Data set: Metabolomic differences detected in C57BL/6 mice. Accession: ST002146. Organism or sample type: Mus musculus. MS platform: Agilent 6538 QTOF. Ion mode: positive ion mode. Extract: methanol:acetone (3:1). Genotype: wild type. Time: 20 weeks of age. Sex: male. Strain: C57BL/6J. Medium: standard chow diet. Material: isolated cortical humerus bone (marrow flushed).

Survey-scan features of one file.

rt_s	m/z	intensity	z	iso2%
115	463.274	5.7e3	-	-
115	219.987	5.2e3	-	-
115	637.058	4.9e3	-	-
115	719.040	4.9e3	-	-
115	824.682	4.4e3	-	-
115	105.001	2.9e3	-	-
115	725.049	2.8e3	-	-
115	522.038	2.5e3	-	-
115	643.076	2.4e3	-	-
115	776.558	2.4e3	-	-
115	528.047	2.4e3	-	-
115	184.094	2.3e3	-	-
115	404.051	1.8e3	-	-
115	384.039	1.6e3	-	-
115	489.036	1.4e3	-	-
116	385.137	1.1e4	-	-
116	463.049	1.1e4	1	-
116	477.188	9.9e3	-	-
116	479.081	9.1e3	1	-
116	162.109	8.6e3	-	-
116	545.028	8.0e3	1	-
116	133.084	8.0e3	-	-
116	307.059	7.9e3	-	-
116	412.237	7.5e3	2	-
116	240.149	7.4e3	-	-
116	551.036	6.7e3	-	-
116	657.283	6.6e3	1	-
116	309.012	5.5e3	-	-
116	485.030	5.3e3	-	-
116	383.031	5.2e3	-	-
116	567.013	4.6e3	-	-
116	142.979	4.1e3	-	-
116	273.092	4.0e3	-	-
116	465.260	3.7e3	-	-
116	318.908	3.7e3	-	-
116	177.107	3.4e3	-	-
116	741.028	3.1e3	-	-
116	380.992	3.1e3	-	-
116	893.057	2.7e3	-	-
116	439.076	2.6e3	-	-
116	374.981	2.4e3	-	-
116	811.076	2.3e3	-	-
116	417.095	2.0e3	-	-
116	921.048	1.9e3	-	-
116	551.346	1.8e3	-	-
116	769.055	1.4e3	-	-
117	329.043	1.3e4	-	-
117	414.981	1.2e4	-	-
117	267.050	6.3e3	-	-
117	233.093	4.9e3	-	-
117	795.532	4.3e3	-	-
117	502.315	3.8e3	-	-
117	573.024	3.4e3	-	-
117	503.056	3.2e3	-	-
117	212.972	3.0e3	-	-
117	254.960	3.0e3	-	-
117	242.093	2.8e3	-	-
117	101.058	2.7e3	-	-
117	351.024	2.2e3	-	-
117	657.042	2.1e3	-	-
117	715.445	2.1e3	-	-
117	899.068	1.9e3	-	-
117	722.037	1.8e3	-	-
117	831.056	1.7e3	-	-
117	763.011	1.7e3	-	-
117	313.122	1.7e3	-	-
119	150.993	9.0e3	-	-
119	275.141	6.0e3	-	-
119	505.008	4.1e3	-	-
119	396.966	2.8e3	-	-
119	315.137	2.7e3	-	-
119	482.803	2.3e3	-	-
119	970.654	2.3e3	-	-
119	645.336	2.1e3	-	-
119	361.144	2.0e3	-	-
119	161.132	1.6e3	-	-
119	511.020	1.6e3	-	-
120	330.995	5.6e3	-	-
120	483.025	3.9e3	-	-
120	957.644	3.9e3	-	-
120	443.005	3.3e3	-	-
120	140.103	3.1e3	-	-
120	432.267	2.5e3	-	-
120	630.003	2.3e3	-	-
120	651.988	2.1e3	-	-
120	260.122	2.1e3	-	-
120	978.038	1.9e3	-	-
120	681.005	1.8e3	-	-
120	280.084	1.7e3	-	-
121	553.275	1.1e4	1	-
121	928.607	5.2e3	1	-
121	476.299	4.0e3	-	-
121	568.007	3.7e3	-	-
121	393.999	3.0e3	-	-
121	589.990	2.6e3	-	-
121	462.002	2.2e3	-	-
121	810.027	2.1e3	-	-
121	782.529	2.0e3	-	-
121	827.001	1.9e3	-	-
121	486.026	1.6e3	-	-
121	689.362	1.6e3	-	-
123	221.097	9.8e3	-	-
123	441.257	7.3e3	2	-
123	873.542	2.7e3	1	-
123	315.020	2.7e3	-	-
123	847.987	2.6e3	1	-
123	290.037	2.4e3	-	-
123	460.986	2.4e3	-	-
123	528.966	2.0e3	-	-
123	909.635	1.9e3	-	-
123	249.042	1.8e3	-	-
123	764.991	1.6e3	-	-
124	154.038	1.2e4	-	-
124	281.979	1.0e4	-	-
124	485.781	9.2e3	-	-
124	415.973	7.8e3	-	-
124	200.123	6.0e3	-	-
124	956.641	5.7e3	-	-
124	489.813	3.6e3	-	-
124	151.117	3.4e3	-	-
124	914.505	3.1e3	-	-
124	460.979	2.9e3	-	-
124	714.980	2.7e3	-	-
124	847.690	2.3e3	-	-
124	930.489	2.3e3	-	-
124	529.798	2.2e3	-	-
124	361.917	1.9e3	-	-
124	697.990	1.8e3	-	-
126	477.971	8.1e3	1	-
126	219.982	5.7e3	-	-
126	562.954	4.2e3	-	-
126	499.956	3.9e3	-	-
126	335.159	3.8e3	-	-
126	540.967	3.7e3	-	-
126	545.962	3.3e3	-	-
126	377.207	2.9e3	-	-
126	652.983	2.7e3	-	-
126	881.604	1.5e3	-	-
127	797.515	7.5e3	1	-
127	206.170	5.0e3	-	-
127	455.989	4.4e3	-	-
127	839.559	3.5e3	-	-
127	393.992	2.9e3	-	-
127	736.963	2.5e3	-	-
127	266.062	2.4e3	-	-
127	598.306	2.3e3	-	-
127	719.973	2.1e3	-	-
127	674.965	2.1e3	-	-
127	441.996	2.0e3	-	-
127	414.018	1.9e3	-	-
127	888.995	1.7e3	-	-
127	370.268	1.5e3	-	-
128	152.115	1.2e4	-	-
128	562.945	4.6e3	-	-
128	584.932	2.5e3	-	-
128	933.949	2.2e3	-	-
128	821.938	2.2e3	1	-
128	330.236	1.6e3	-	-
130	250.196	4.1e3	-	-
130	430.165	3.1e3	-	-
130	464.270	3.0e3	-	-
130	647.927	3.0e3	-	-
130	344.254	3.0e3	-	-
130	625.941	2.7e3	-	-
130	524.265	2.2e3	-	-
130	331.204	1.7e3	-	-
130	996.949	1.4e3	-	-
131	597.302	6.6e3	-	-
131	229.064	6.2e3	-	-
131	509.284	2.8e3	-	-
131	280.078	2.3e3	-	-
131	453.283	2.0e3	-	-
132	303.959	1.2e4	-	-
132	388.935	9.1e3	-	-
132	452.210	5.5e3	-	-
132	139.104	5.4e3	-	-
132	362.890	2.8e3	-	-
132	886.575	2.7e3	-	-
132	374.012	2.6e3	-	-
132	458.987	2.6e3	-	-
132	278.126	2.3e3	-	-
132	184.089	2.3e3	-	-
132	439.929	2.2e3	-	-
132	240.154	2.1e3	-	-
132	451.929	1.9e3	-	-
132	295.147	1.8e3	-	-
132	109.084	1.6e3	-	-
134	523.262	8.5e3	-	-
134	454.283	6.1e3	-	-
134	192.941	5.0e3	-	-
134	277.917	4.8e3	-	-
134	473.911	4.2e3	-	-
134	366.956	3.3e3	-	-
134	162.123	2.4e3	-	-
134	540.280	2.4e3	-	-
134	317.116	2.3e3	-	-
134	953.665	1.9e3	-	-
134	274.098	1.9e3	-	-
134	626.881	1.9e3	-	-
134	884.934	1.8e3	-	-
